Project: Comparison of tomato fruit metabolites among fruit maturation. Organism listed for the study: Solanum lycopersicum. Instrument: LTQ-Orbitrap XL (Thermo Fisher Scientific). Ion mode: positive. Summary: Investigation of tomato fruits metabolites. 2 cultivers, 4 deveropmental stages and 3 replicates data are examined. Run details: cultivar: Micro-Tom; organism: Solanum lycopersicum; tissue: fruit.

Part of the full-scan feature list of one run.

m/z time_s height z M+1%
537.762 1566 7.2e4 - -
652.405 1567 4.2e4 - -
177.034 1567 3.8e4 - -
909.612 1569 1.5e5 2 83
909.362 1569 1.2e5 2 122
909.111 1569 7.6e4 - -
1049.553 1571 1.9e5 1 68
355.727 1571 1.8e5 2 42
421.748 1571 1.6e5 2 33
502.775 1571 1.1e5 2 62
1048.569 1571 8.7e4 - -
111.616 1571 8.3e4 - -
533.301 1571 7.5e4 2 46
427.144 1571 6.8e4 - -
592.421 1571 6.3e4 1 34
100.389 1574 1.5e5 - -
938.532 1574 1.4e5 1 52
1019.559 1574 6.7e4 2 78
100.500 1574 6.6e4 - -
235.184 1579 5.0e4 - -
606.302 1580 9.5e4 1 38
811.266 1582 2.1e5 1 44
1033.559 1582 8.1e4 - -
130.050 1582 7.0e4 - -
1024.406 1586 2.2e5 2 69
1024.156 1586 1.5e5 2 161
1364.871 1586 4.6e4 3 272
1023.905 1588 8.8e4 - -
590.405 1590 8.4e4 1 30
1046.553 1590 7.1e4 1 52
388.175 1590 5.3e4 1 19
379.573 1590 3.9e4 - -
499.123 1592 3.6e5 1 25
517.134 1592 3.0e5 1 25
532.293 1592 7.0e4 2 52
163.039 1592 5.4e4 - -
235.185 1592 4.3e4 - -
1098.569 1592 4.0e4 1 55
216.196 1594 7.8e4 - -
1348.675 1597 5.7e4 1 81
680.841 1597 3.8e4 2 58
569.294 1599 4.4e4 2 73
915.459 1599 4.2e4 1 51
748.302 1601 7.1e4 1 33
805.329 1601 4.7e4 1 37
807.345 1603 1.9e5 1 42
275.201 1603 4.7e4 - -
195.088 1605 2.0e5 - -
823.340 1605 9.0e4 1 46
523.254 1605 8.4e4 1 39
147.031 1609 6.2e4 - -
1004.542 1613 2.6e5 1 55
548.394 1613 1.1e5 1 38
899.463 1614 8.6e4 1 47
1216.632 1616 1.9e5 1 55
887.500 1616 1.8e5 1 51
582.276 1616 1.1e5 1 29
141.959 1624 7.8e4 - -
645.292 1626 2.2e5 1 32
1101.696 1626 1.8e5 - -
823.340 1626 1.6e5 1 41
740.458 1626 1.1e5 1 42
562.304 1626 6.4e4 2 59
661.287 1626 5.7e4 1 38
540.947 1626 4.8e4 - -
753.406 1628 2.7e5 1 45
650.426 1628 5.1e4 1 50
805.329 1628 4.1e4 1 41
457.155 1634 2.3e5 1 17
182.985 1634 1.0e5 - -
371.316 1634 4.1e4 - -
1118.723 1635 2.1e5 - -
430.368 1635 1.4e5 1 29
547.317 1635 7.0e4 2 67
116.508 1635 6.4e4 - -
443.762 1635 4.1e4 2 53
1230.612 1637 5.7e4 1 63
608.268 1642 6.9e4 - -
235.176 1642 5.3e4 - -
807.345 1646 1.3e5 1 45
645.292 1646 7.6e4 - -
476.228 1652 5.3e4 - -
523.254 1656 5.1e4 1 36
541.264 1656 5.1e4 - -
596.328 1656 4.5e4 1 24
158.003 1658 1.5e5 - -
201.008 1658 1.3e5 1 7
558.291 1658 5.9e4 1 25
918.506 1660 2.8e5 1 50
195.088 1660 2.3e5 - -
607.265 1660 2.0e5 - -
1119.726 1660 1.5e5 1 36
1103.703 1660 4.6e4 - -
132.004 1662 5.0e4 - -
183.102 1662 4.8e4 - -
1010.651 1664 3.9e4 2 78
775.448 1666 1.7e5 1 41
1009.900 1666 6.4e4 2 110
594.400 1668 2.2e5 1 37
542.260 1668 1.4e5 1 30
534.291 1668 1.2e5 2 48
1010.151 1668 7.4e4 1 41
432.347 1668 4.1e4 1 32
420.223 1668 3.8e4 - -
1050.548 1669 1.6e5 1 57
318.191 1669 4.0e4 - -
1018.558 1671 3.9e4 1 45
275.091 1673 5.7e4 - -
1123.678 1673 4.6e4 - -
235.176 1673 4.2e4 - -
1084.590 1674 1.1e5 1 54
1067.565 1674 6.2e4 1 60
790.459 1676 5.8e4 1 36
358.066 1679 7.1e4 1 17
357.028 1680 1.3e5 - -
274.070 1680 9.1e4 - -
273.117 1680 6.6e4 - -
398.055 1681 6.0e4 - -
273.043 1683 1.1e5 1 25
273.001 1683 4.5e4 3 37
273.163 1683 4.0e4 - -
599.058 1684 2.0e5 - -
273.143 1684 7.8e4 - -
273.007 1684 7.2e4 - -
1124.682 1684 4.0e4 - -
273.064 1685 3.6e5 1 22
273.115 1685 1.2e5 2 18
273.036 1685 9.8e4 2 18
273.128 1685 6.6e4 3 44
341.050 1686 1.3e5 1 14
274.126 1686 6.8e4 - -
327.419 1686 6.6e4 - -
596.060 1686 5.2e4 1 25
171.029 1686 4.7e4 - -
700.654 1686 4.5e4 - -
841.171 1688 1.4e5 1 40
870.124 1688 1.3e5 - -
543.129 1688 8.5e4 1 32
564.118 1688 6.9e4 2 94
567.113 1688 5.1e4 1 43
189.731 1688 4.3e4 - -
189.744 1688 4.0e4 - -
577.448 1688 3.9e4 - -
189.738 1688 3.8e4 - -
123.044 1688 3.8e4 - -
189.752 1688 3.7e4 - -
855.160 1689 1.6e5 1 45
274.085 1689 1.4e5 - -
583.091 1689 7.1e4 1 31
198.970 1689 6.6e4 - -
409.048 1689 6.4e4 1 30
272.031 1689 6.1e4 - -
327.429 1689 5.9e4 - -
577.408 1689 4.6e4 - -
189.741 1689 4.1e4 - -
255.065 1689 4.0e4 - -
189.735 1689 3.8e4 - -
189.748 1689 3.8e4 - -
273.097 1690 2.6e5 2 22
273.121 1690 1.4e5 2 17
273.028 1690 1.4e5 - -
274.058 1690 5.0e4 - -
274.097 1690 4.9e4 - -
274.099 1690 4.1e4 - -
700.152 1690 4.1e4 1 59
273.034 1691 1.3e5 1 15
273.040 1691 1.3e5 2 22
273.111 1691 1.1e5 - -
871.128 1691 7.4e4 - -
198.967 1691 6.6e4 - -
273.027 1691 6.0e4 3 44
273.147 1691 5.7e4 3 43
327.433 1691 5.1e4 - -
273.199 1691 4.9e4 - -
577.600 1691 4.6e4 - -
272.985 1691 4.6e4 - -
273.203 1691 4.5e4 2 35
273.048 1692 1.9e5 - -
273.104 1692 1.9e5 - -
272.997 1692 6.8e4 3 28
273.154 1692 6.5e4 - -
366.026 1692 4.9e4 - -
602.311 1695 1.3e5 1 27
272.990 1695 4.0e4 - -
504.280 1698 5.8e4 1 21
273.068 1699 3.0e5 - -
343.039 1699 4.4e4 - -
151.096 1700 4.8e4 - -
586.249 1702 9.5e4 1 30
371.993 1702 9.1e4 - -
377.097 1702 3.8e4 1 30
1086.606 1711 1.4e5 1 62
1069.579 1711 8.8e4 1 59
214.180 1713 9.4e4 1 14
526.293 1713 4.1e4 - -
235.176 1715 4.3e4 - -
195.088 1718 2.2e5 - -
201.008 1718 1.4e5 - -
235.185 1724 4.7e4 - -
1034.553 1725 5.1e4 - -
195.088 1727 2.2e5 - -
199.180 1729 4.1e4 - -
169.086 1734 6.4e4 - -
195.088 1749 2.0e5 - -
584.275 1754 8.9e4 1 42
195.088 1763 2.1e5 - -
586.249 1769 5.2e4 1 29
226.180 1776 2.0e5 1 15
195.088 1776 2.0e5 - -
244.191 1778 3.5e5 1 14
637.338 1778 1.9e5 2 60
177.034 1778 4.1e4 - -
578.405 1803 7.0e4 - -
602.310 1803 4.5e4 - -
235.176 1803 4.1e4 - -
141.959 1814 9.0e4 - -
235.185 1825 4.1e4 - -
195.088 1840 2.0e5 - -
641.297 1842 4.6e4 2 59
227.128 1848 4.7e4 - -
171.149 1849 1.5e5 - -
235.175 1849 3.8e4 - -
195.088 1851 2.1e5 - -
141.091 1853 3.8e4 - -
122.096 1855 5.4e4 - -
266.233 1863 8.0e4 1 14
173.154 1863 5.2e4 - -
195.088 1869 2.0e5 - -
661.287 1874 4.4e4 1 35
158.003 1889 1.6e5 - -
195.088 1891 2.2e5 - -
819.415 1892 8.8e4 - -
834.407 1892 6.8e4 1 40
811.919 1894 9.9e4 - -
875.392 1895 6.0e4 - -
1093.033 1895 5.7e4 2 134
1093.785 1895 4.8e4 - -
1456.646 1897 2.1e5 3 207
1458.649 1897 1.5e5 - -
121.582 1897 1.2e5 - -
874.591 1897 8.8e4 1 44
1106.215 1897 8.2e4 2 176
885.575 1897 7.8e4 - -
1458.983 1897 7.3e4 - -
885.174 1897 5.7e4 - -
882.781 1897 5.2e4 1 51
1098.728 1897 4.9e4 1 81
1093.686 1897 4.9e4 - -
883.383 1897 4.7e4 - -
309.987 1897 4.1e4 - -
121.555 1898 2.8e5 - -
121.416 1898 2.1e5 - -
1106.466 1898 1.1e5 2 95
874.992 1898 8.3e4 - -
885.975 1898 6.3e4 - -
1103.224 1898 5.6e4 1 78
189.735 1898 4.9e4 - -
879.584 1898 4.8e4 - -
195.088 1900 2.6e5 - -
327.427 1900 7.2e4 - -
1102.474 1900 6.4e4 2 143
879.984 1900 5.7e4 - -
198.937 1900 5.7e4 - -
578.045 1900 4.6e4 - -
874.390 1900 4.4e4 - -
577.996 1900 4.3e4 - -
879.784 1900 4.1e4 - -
189.729 1900 3.8e4 - -
874.791 1901 9.7e4 - -
1104.728 1901 6.5e4 - -
885.775 1901 6.1e4 - -
882.581 1901 5.4e4 1 60
189.739 1901 4.8e4 - -
879.384 1901 4.7e4 - -
577.889 1901 4.3e4 - -
198.940 1901 4.2e4 - -
1458.315 1903 2.6e5 1 14
1099.227 1903 7.1e4 - -
875.192 1903 6.8e4 - -
885.374 1903 6.4e4 - -
886.175 1903 5.5e4 - -
882.180 1903 4.8e4 - -
327.434 1903 4.7e4 - -
1103.977 1903 4.6e4 2 97
882.381 1904 5.6e4 - -
235.185 1904 5.3e4 - -
1135.513 1906 3.9e4 2 157
1135.763 1907 5.6e4 2 81
818.914 1918 2.0e5 - -
1106.991 1918 2.0e5 - -
885.994 1918 3.9e4 1 41
235.175 1930 5.7e4 - -
834.909 1949 5.7e4 1 20
954.839 1949 4.7e4 - -
811.418 1951 2.8e5 - -
1192.546 1951 1.1e5 2 96
954.237 1951 7.6e4 - -
1192.295 1953 8.5e4 2 172
954.638 1953 6.3e4 - -
954.037 1953 6.2e4 1 59
1192.044 1953 4.8e4 - -
818.412 1954 2.2e5 - -
1163.784 1954 1.8e5 2 102
1164.034 1954 1.6e5 2 81
931.629 1954 9.5e4 - -
931.829 1954 9.4e4 - -
954.438 1954 7.9e4 - -
931.429 1954 7.1e4 - -
931.228 1954 7.0e4 - -
1163.534 1954 4.7e4 - -
932.030 1954 4.6e4 - -
235.185 1965 3.9e4 - -
167.013 1979 6.9e4 - -
195.088 1987 2.1e5 - -
182.985 1997 1.1e5 - -
235.185 2020 3.8e4 - -
195.088 2030 2.3e5 - -
235.175 2044 3.8e4 - -
195.088 2050 2.0e5 - -
579.389 2050 8.3e4 1 43
382.029 2052 7.2e4 - -
123.080 2052 6.7e4 - -
240.196 2074 4.6e4 1 16
195.088 2076 2.1e5 - -
235.185 2094 4.6e4 - -
235.185 2115 4.0e4 - -
102.091 2146 3.4e5 - -
673.384 2146 6.0e4 1 40
155.107 2150 4.1e4 - -
195.088 2154 1.9e5 - -
661.320 2164 4.0e4 2 61
432.238 2174 1.1e5 1 26
404.207 2176 1.8e5 1 23
387.180 2176 1.7e5 1 25
762.211 2176 3.8e4 1 49
235.176 2180 4.1e4 - -
195.088 2184 1.9e5 - -
102.091 2192 3.6e5 - -
235.185 2208 5.0e4 - -
235.176 2208 3.8e4 - -
102.091 2222 3.6e5 - -
195.088 2250 1.9e5 - -
214.253 2250 7.3e4 - -
102.091 2256 3.5e5 - -
195.088 2265 1.9e5 - -
640.317 2267 7.2e4 1 30
230.248 2289 5.3e4 1 16
235.176 2293 4.2e4 - -
195.088 2295 1.9e5 - -
102.091 2297 3.5e5 - -
254.211 2301 5.5e4 - -
378.044 2317 3.9e4 - -
235.186 2319 4.7e4 - -
235.176 2319 4.2e4 - -
195.088 2332 1.8e5 - -
323.306 2332 4.1e4 - -
102.091 2344 3.3e5 - -
235.176 2370 4.1e4 - -
102.091 2376 3.5e5 - -
195.088 2387 2.0e5 - -
443.233 2415 1.4e5 1 26
247.118 2417 1.1e5 1 11
125.986 2419 6.7e4 - -
609.263 2423 4.2e4 - -
235.187 2431 3.8e4 - -
102.091 2432 3.3e5 - -
235.176 2436 5.5e4 - -
378.044 2440 3.9e4 - -
235.174 2446 4.6e4 - -
235.185 2452 4.9e4 - -
235.176 2452 4.6e4 - -
102.091 2456 3.4e5 - -
432.238 2463 2.9e5 1 24
460.269 2463 1.6e5 1 33
415.211 2465 2.8e5 1 31
790.242 2465 8.4e4 1 38
213.149 2470 1.1e5 1 19
181.122 2473 5.4e4 - -
195.088 2474 1.9e5 - -
235.176 2494 5.2e4 - -
518.324 2500 5.1e4 1 32
235.185 2502 4.9e4 - -
235.174 2504 4.4e4 - -
443.233 2510 2.6e5 1 32
195.088 2525 1.8e5 - -
235.176 2529 9.6e4 - -
235.185 2547 5.0e4 - -
518.324 2549 4.3e4 1 27
235.186 2583 4.3e4 - -
195.088 2595 1.7e5 - -
415.211 2597 8.5e4 1 22
352.321 2613 4.1e4 1 29
195.088 2625 1.5e5 - -
235.174 2627 4.0e4 - -
235.185 2629 5.0e4 1 17
478.293 2635 1.0e5 1 18
302.305 2635 8.3e4 1 18
102.091 2650 3.3e5 - -
520.340 2652 1.5e5 1 26
235.186 2656 4.4e4 - -
